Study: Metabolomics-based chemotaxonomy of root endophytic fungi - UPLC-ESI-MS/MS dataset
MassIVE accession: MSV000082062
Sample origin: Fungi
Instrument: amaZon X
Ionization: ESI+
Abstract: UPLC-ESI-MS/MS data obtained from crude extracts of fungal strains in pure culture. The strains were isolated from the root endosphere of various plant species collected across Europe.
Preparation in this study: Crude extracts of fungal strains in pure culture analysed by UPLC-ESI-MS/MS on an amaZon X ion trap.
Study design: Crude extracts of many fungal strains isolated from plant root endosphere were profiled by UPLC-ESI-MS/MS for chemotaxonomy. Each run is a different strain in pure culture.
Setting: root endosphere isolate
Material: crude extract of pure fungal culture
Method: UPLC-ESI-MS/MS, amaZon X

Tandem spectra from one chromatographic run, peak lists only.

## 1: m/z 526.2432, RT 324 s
50-100%: 509.2476 517.7498
10-50%: 481.9995 484.1916 506.1923 508.1434 509.7317 510.1972 518.2454
0-10%: 381.0065 437.0685 437.9617 438.9708 441.1543 464.0379 465.1310 473.7642 481.0974 483.0119 489.0912 506.6947 506.9616

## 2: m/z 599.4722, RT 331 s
50-100%: 555.1969 556.2155 580.0487
10-50%: 350.1138 423.1317 426.1483 432.2796 478.2095 493.1641 511.1192 512.0500 537.1853 554.0034 564.0298 567.1132 573.2183 579.2361 580.3084 581.0956 582.2683 583.1670 591.1351

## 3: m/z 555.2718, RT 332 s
50-100%: 511.2140 536.1637
10-50%: 214.0745 243.0409 278.9428 283.1637 323.0958 347.0858 379.2387 405.1259 449.1947 467.1867 493.1595 507.8490 508.9355 512.0406 525.3077 535.7007 536.9919 537.2261 538.0858 555.2698

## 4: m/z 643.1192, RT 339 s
50-100%: 623.1608 624.1151
10-50%: 625.1175
0-10%: 488.1172 489.0835 504.1471 555.1129 581.1655 599.2368 626.1110 641.2537

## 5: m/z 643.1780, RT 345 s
50-100%: 623.1288 624.1849
10-50%: 501.1434 599.2717 600.2350 625.1209 626.1161 641.2098
0-10%: 259.0897 310.1972 325.0600 354.1152 467.2530 486.2319 489.1809 502.1608 508.1130 537.2191 557.0881 581.1813 608.3015 625.3623

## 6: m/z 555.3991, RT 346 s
50-100%: 410.1136 511.2483 536.1431
10-50%: 349.1617 411.1260 423.1294 467.1451 493.2379 512.2416 519.1011 520.0969 528.1001 537.0347 538.1169 539.0950
0-10%: 216.9593 358.0416 449.1944 469.3720 509.0392 529.0675 534.4608

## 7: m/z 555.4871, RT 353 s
50-100%: 511.1795 537.1428
10-50%: 324.0312 342.0361 347.0689 385.0869 394.1316 405.1763 428.1655 429.1407 449.2224 451.1574 462.3633 468.1147 510.0236 516.5847 519.0300 535.2609 535.9801 536.2107 537.9584 538.3910

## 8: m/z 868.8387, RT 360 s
50-100%: 398.3414 706.4150 722.4274
10-50%: 399.3163 707.4301 723.4251
0-10%: 380.3060 560.3241 708.4055 724.4830 866.4374

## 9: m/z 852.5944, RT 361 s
50-100%: 706.4657
10-50%: 398.3474 707.4030 708.4189
0-10%: 399.3259

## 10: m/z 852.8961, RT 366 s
50-100%: 706.4299
10-50%: 398.3274 707.4208 708.4651
0-10%: 399.2936

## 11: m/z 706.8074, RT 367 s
50-100%: 560.3533
10-50%: 398.3121 399.3150 561.3541
0-10%: 380.3314 562.3413 704.4467

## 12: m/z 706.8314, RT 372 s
50-100%: 398.3055 560.3607
10-50%: 399.3434 561.3224
0-10%: 380.3596 400.3073 562.3970

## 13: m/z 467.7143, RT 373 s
50-100%: 449.0912
10-50%: 235.0314 253.0008 363.0247 381.0277 450.0775 451.1050
0-10%: 189.0575 197.0581 235.9967 237.0526 320.9756 335.0786 339.0217 345.0609 364.9854 421.1071 423.2665 431.0916 448.5107

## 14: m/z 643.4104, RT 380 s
50-100%: 462.1491 488.1501 625.1238
10-50%: 338.0945 364.0271 463.1906 493.2860 511.1437 556.2622 581.2181 599.2068 600.1746 624.1868 626.1190 627.0990 641.2322
0-10%: 355.1468 449.1507 514.9604 555.3378 580.1191 611.1801

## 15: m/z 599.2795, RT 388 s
50-100%: 555.2330 581.0837 582.1909
10-50%: 316.9785 405.1850 422.0775 423.1249 430.0901 449.1658 466.1470 470.0463 480.1596 486.8972 493.2108 494.1158 512.1119 523.8973 552.1470 556.2463 567.0427 580.1678 597.2700

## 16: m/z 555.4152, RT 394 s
50-100%: 382.9660 405.1344 511.2640 512.2079 535.9873 536.2281 537.1191
10-50%: 254.1472 329.1780 384.0100 393.1813 450.0387 455.2089 493.2196 493.9761 495.0888 511.0213 524.2189 526.1038 531.2170 537.6785 538.0944

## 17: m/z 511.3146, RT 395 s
50-100%: 377.1431 398.0720 449.1989 467.1757 491.2850 491.8315 492.1763 493.0848 495.1579
10-50%: 281.0655 347.0625 348.0392 366.0958 383.1211 421.1150 463.0619 465.1475 475.0734 477.1577 492.8393 493.3018 494.2296

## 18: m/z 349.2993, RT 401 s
50-100%: 265.0374
10-50%: 237.0336 247.0630 266.0149
0-10%: 248.0788

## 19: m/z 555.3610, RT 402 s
50-100%: 511.2296 537.1807 538.2217
10-50%: 190.9295 235.0120 245.0362 252.8988 269.0845 307.0642 364.0660 411.2895 425.0609 459.0813 463.0887 467.1690 489.0536 490.4930 491.9518 493.2114 512.1004 535.9418 536.3145

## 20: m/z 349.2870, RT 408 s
50-100%: 265.0566
10-50%: 161.0724 237.0029 239.0063 247.0473 263.0066 266.0985 271.0740 294.2123 330.1516 331.1713
0-10%: 221.0479 248.0621 272.0505 277.0996 311.0057 312.2014 313.1984 313.7095 316.8808 329.0855 332.0380

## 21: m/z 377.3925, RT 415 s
50-100%: 247.0496 265.0392 333.0934
10-50%: 248.0912 266.0986 334.0718
0-10%: 309.0178 357.9431

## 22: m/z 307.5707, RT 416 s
50-100%: 247.1390
10-50%: 194.9405 217.0843 245.1156 248.0529 263.0522 265.2404 277.2718 288.2043 289.1197
0-10%: 127.9908 147.1451 158.0515 171.9906 219.8969 297.0843

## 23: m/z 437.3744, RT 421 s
50-100%: 239.0231
10-50%: 221.0503 325.1016 333.1229 351.0882
0-10%: 239.9999 334.0905 419.0865

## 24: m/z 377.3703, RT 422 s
50-100%: 265.0344
10-50%: 239.0467 247.0615 266.0396 333.1023 334.1133
0-10%: 133.1115 153.0528 161.0719 217.0108 221.0160 248.0800 273.1513 291.0242 339.1635 358.1806 359.1494

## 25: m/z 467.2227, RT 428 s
50-100%: 237.0565 449.0769
10-50%: 191.0341 218.9841 255.0338 323.0513 341.0642 344.9543 363.0485 364.0536 381.0346 448.0841 450.0778
0-10%: 193.0558 238.0149 277.1193 278.0463 362.0209 364.9929 381.8179 421.0975 448.4667

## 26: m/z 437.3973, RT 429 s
50-100%: 351.1016
10-50%: 239.0717 247.0937 333.1230 352.1069
0-10%: 221.0167 240.0357 325.0757 326.1848 419.1252

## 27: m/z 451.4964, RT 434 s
50-100%: 235.0060 253.0357 275.0415 321.0422 339.0290 433.0689
10-50%: 189.0268 207.0553 236.0052 276.0559 303.0568 321.9822 346.8558 365.0531 434.1297
0-10%: 191.0138 216.9765 254.0337 340.0723 347.0988 366.1054 413.7091

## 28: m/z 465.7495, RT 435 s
50-100%: 235.0063 447.0543
10-50%: 189.0006 235.9848 253.0454 321.0090 339.0552 361.0270 362.0205 379.0318 448.1060
0-10%: 189.9941 206.9953 275.0527 275.9752 277.0048 303.0770 322.0170 342.8685 362.9664 447.8312 449.0565

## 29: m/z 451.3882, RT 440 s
50-100%: 235.0077 237.0489 253.0358 275.0715 321.0253 433.0556
10-50%: 189.0481 191.0503 207.0822 209.0366 217.0033 255.0078 303.0371 321.9905 323.0605 339.0211 347.0357 349.0708 361.2602 365.0567 432.1967 434.0981

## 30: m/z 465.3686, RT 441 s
50-100%: 235.0146 361.0261 447.0512
10-50%: 252.9903 275.0085 321.0096 362.0172 379.0410 445.2938 446.2194 447.9684
0-10%: 189.1363 207.0704 217.0281 236.0578 303.0787 339.0268 380.0817 405.1565 407.1738 446.6866 449.0921

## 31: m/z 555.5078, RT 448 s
50-100%: 511.2234 537.3074
10-50%: 361.1316 379.1144 421.1083 438.4906 449.2847 452.1620 456.0245 469.1032 482.4727 493.2062 495.1501 502.3910 512.1726 525.1411 525.9921 528.0847 535.2296 535.7909 536.2803 538.2534

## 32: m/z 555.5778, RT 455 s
50-100%: 510.1478 511.2000 512.1450
10-50%: 317.1328 382.2435 389.1471 408.0565 425.0590 436.0219 443.0314 449.1973 468.1024 471.3733 490.9785 495.1345 536.2512 537.1189 537.2755 538.0892 539.0197 539.2567 546.0235

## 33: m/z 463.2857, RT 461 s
50-100%: 239.0021 351.1107 359.1171 445.2108
10-50%: 247.0336 248.1381 352.0899 360.1106 377.0738 378.0994 446.1814
0-10%: 239.9927 281.1156 289.0276 333.0209 336.0223 361.1939 377.3725 440.2098 443.3175 444.0300 455.6788

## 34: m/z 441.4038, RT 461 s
50-100%: 423.1186
10-50%: 311.0601 312.0555 405.1005 422.3466 424.0579 425.2672
0-10%: 180.8685 181.0620 199.0673 216.9047 269.1053 299.0986 329.0890 355.0351 395.2144 405.2695 422.0219 424.2399 432.9918

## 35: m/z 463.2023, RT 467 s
50-100%: 445.2134
10-50%: 217.0215 247.0494 351.0894 359.1328 375.1034 443.2608 446.2153
0-10%: 147.0790 175.1415 219.0254 239.0138 245.0446 248.1023 263.0173 333.1020 376.0947 377.1661 426.2293 427.1424 444.1541 454.2632

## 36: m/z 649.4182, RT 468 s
50-100%: 621.1287
10-50%: 309.1204 442.1257 622.1248
0-10%: 210.0793 228.1106 281.1216 310.0852 312.1294 338.0836 356.1199 443.1600 471.1343 563.1105 585.1047 603.1580 604.0833

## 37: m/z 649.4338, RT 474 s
50-100%: 621.1273
10-50%: 210.0191 345.0417 442.1552 585.1422 603.1438 622.1562 630.0839 631.1550
0-10%: 309.0567 310.0414 317.2330 347.0660 435.0803 471.1490 563.0938 586.2505 593.2677 604.1724 620.3348 632.1202 632.4890

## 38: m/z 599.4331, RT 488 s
50-100%: 449.1643 510.2759 522.0043 545.2672 555.2635 580.2335 581.2705
10-50%: 175.1477 291.1458 353.2916 355.0843 405.1696 409.3042 467.2344 500.0532 511.2136 537.2625 543.3879 551.8577 556.2704 561.3527 582.1247

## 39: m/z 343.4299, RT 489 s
50-100%: 240.2122
10-50%: 241.2407 325.0630
0-10%: 213.0690 277.9283 324.2286 326.0637 327.1635

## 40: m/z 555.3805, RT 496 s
50-100%: 491.3839 511.2424 537.2490
10-50%: 263.0972 363.2403 379.1791 406.2738 423.1052 439.1471 465.2024 467.2395 468.2053 492.1392 492.4870 493.1548 512.1720 519.2094 520.2369 525.9905 535.2729 536.1707 538.0568

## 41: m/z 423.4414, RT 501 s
50-100%: 295.1476 351.1204 369.1510
10-50%: 204.1155 207.9267 211.0844 223.0149 241.0432 263.1573 275.2261 277.0772 283.2648 293.0701 296.1191 307.1124 350.1151 352.2046 389.2580 403.2416 404.1273 405.1397 407.2653

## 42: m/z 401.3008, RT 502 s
50-100%: 201.0364
10-50%: 129.0579 202.0761 311.0691 329.0488
0-10%: 183.0272 383.1626 384.1435

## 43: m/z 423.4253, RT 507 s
50-100%: 405.2486
10-50%: 207.0513 225.0613 231.1497 236.1372 247.0553 295.0841 297.1249 309.1239 331.0963 339.2144 349.2127 351.0543 363.1876 369.1418 378.2873 379.1072 385.2534 395.1882 403.1823 404.2077 406.1975

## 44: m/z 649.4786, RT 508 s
50-100%: 442.1575 621.1559
10-50%: 210.0688 309.0861 443.1407 603.1376 622.1005
0-10%: 228.0715 338.0773 345.1068 356.0399 356.2597 407.0688 491.2244 535.0684 563.0172 604.1034 612.8544 614.0110 619.9103 630.4189 631.0872

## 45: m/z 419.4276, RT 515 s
50-100%: 333.0862
10-50%: 221.0170 307.0915 334.0942
0-10%: 222.0223 308.1208 401.1209

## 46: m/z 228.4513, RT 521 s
50-100%: 126.9594 181.9919 191.2090 199.0216 208.9465 226.0844
10-50%: 123.9906 171.1151 181.0530 184.0524 186.1136 186.9300 188.0533 200.0843 208.0537

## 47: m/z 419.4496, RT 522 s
50-100%: 221.0162 333.1237 401.1553
10-50%: 307.0874 334.0902 400.2310 402.1874 410.1812
0-10%: 222.0359 268.0571 271.0810 276.0615 308.1151 325.1727 355.2043 361.1984 374.1638 375.2614 403.2807 409.1357 410.7070 411.1602

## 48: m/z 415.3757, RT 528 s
50-100%: 119.0875
10-50%: 133.1106 277.0552 295.0697 397.1255
0-10%: 117.1020 120.0364 126.9845 134.1779 200.0570 246.9439 259.0249 260.0394 276.8323 279.0152 280.0684 296.0207 398.1697

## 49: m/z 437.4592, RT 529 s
50-100%: 303.0583
10-50%: 220.9699 252.9593 265.1202 277.0923 301.8347 304.0352 307.0062 331.0912 377.2551 379.1632 393.3639 402.1787 419.1692 421.2303
0-10%: 169.0292 237.0306 305.1637 340.1779 347.1156 378.4280 407.1647

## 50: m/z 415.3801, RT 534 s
50-100%: 119.0863
10-50%: 133.1087 295.0824 396.2592 397.1408
0-10%: 115.1219 127.0960 180.9838 246.7938 269.0920 276.9635 277.1426 279.1315 283.1126 377.2018 395.2512 396.7755 398.0226 398.2273

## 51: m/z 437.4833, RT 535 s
50-100%: 303.0894 419.2707
10-50%: 161.0859 203.9345 277.2000 296.1071 304.0478 307.1489 322.0769 325.1333 345.1262 352.0301 375.2205 377.1286 380.1732 400.2659 401.2385 405.6789 407.1079 415.1157 420.2199 421.2600

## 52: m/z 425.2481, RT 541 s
50-100%: 389.2548 407.2471
10-50%: 171.0479 173.0644 187.1335 197.0912 213.1137 225.1013 265.1034 281.1436 293.1630 305.1644 319.1870 337.1672 390.2708 408.2932
0-10%: 177.1720 185.0767 283.1544 320.1660 323.2285 405.2888

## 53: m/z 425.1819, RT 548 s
50-100%: 405.2446
10-50%: 173.0779 229.1624 281.1335 283.1505 297.1240 299.1782 307.2100 335.1989 353.1085 387.2560 389.2317 406.1833 407.2619 408.2010 423.1694
0-10%: 171.0612 230.1247 298.1705 311.2226 319.1230 337.1328

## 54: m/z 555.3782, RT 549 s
50-100%: 519.3209 537.3202
10-50%: 267.2065 341.0844 363.4100 379.1646 400.3250 407.3331 467.1827 491.3448 492.4134 493.2125 502.4243 511.2572 512.3705 518.3669 520.2631 535.3107 536.2177 536.3861 538.1874 538.3885

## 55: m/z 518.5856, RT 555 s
50-100%: 184.0089 500.2690
10-50%: 501.2682
0-10%: 501.3820

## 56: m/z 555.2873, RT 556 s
50-100%: 511.2326 519.3369 535.2710 536.1444 537.3290
10-50%: 341.1454 467.2367 475.2102 481.2048 493.2646 499.2612 501.3304 517.2996 520.2240 520.4563 521.3559 535.5514 535.8362 536.3285 537.0422 538.2478 539.3650

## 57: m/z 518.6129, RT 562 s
50-100%: 500.2866
10-50%: 184.0255 501.2985

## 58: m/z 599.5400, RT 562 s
50-100%: 511.2463 555.2729 581.1377
10-50%: 301.9604 311.0850 375.3032 413.0087 466.2078 494.2176 513.2523 539.3533 541.0701 553.2095 556.2622 562.1389 563.0680 563.2703 574.5219 580.0573 580.3542 581.3218 582.1017

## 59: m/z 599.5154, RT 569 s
50-100%: 555.2034 581.2284
10-50%: 170.8657 309.1153 350.1972 351.1116 405.1479 429.2477 437.7406 441.3030 442.9005 468.0844 493.2652 496.0544 511.2578 513.3284 537.2777 556.2582 573.1472 580.2261 582.1917 583.3307

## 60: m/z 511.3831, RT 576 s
50-100%: 473.2506 474.3250 475.3552 476.2120 491.2626 493.3652
10-50%: 238.1156 320.0542 321.1895 334.3163 357.2066 379.0539 397.9909 407.2824 450.2570 451.0603 452.1121 468.1974 492.2437 493.0938 494.2158 495.1850
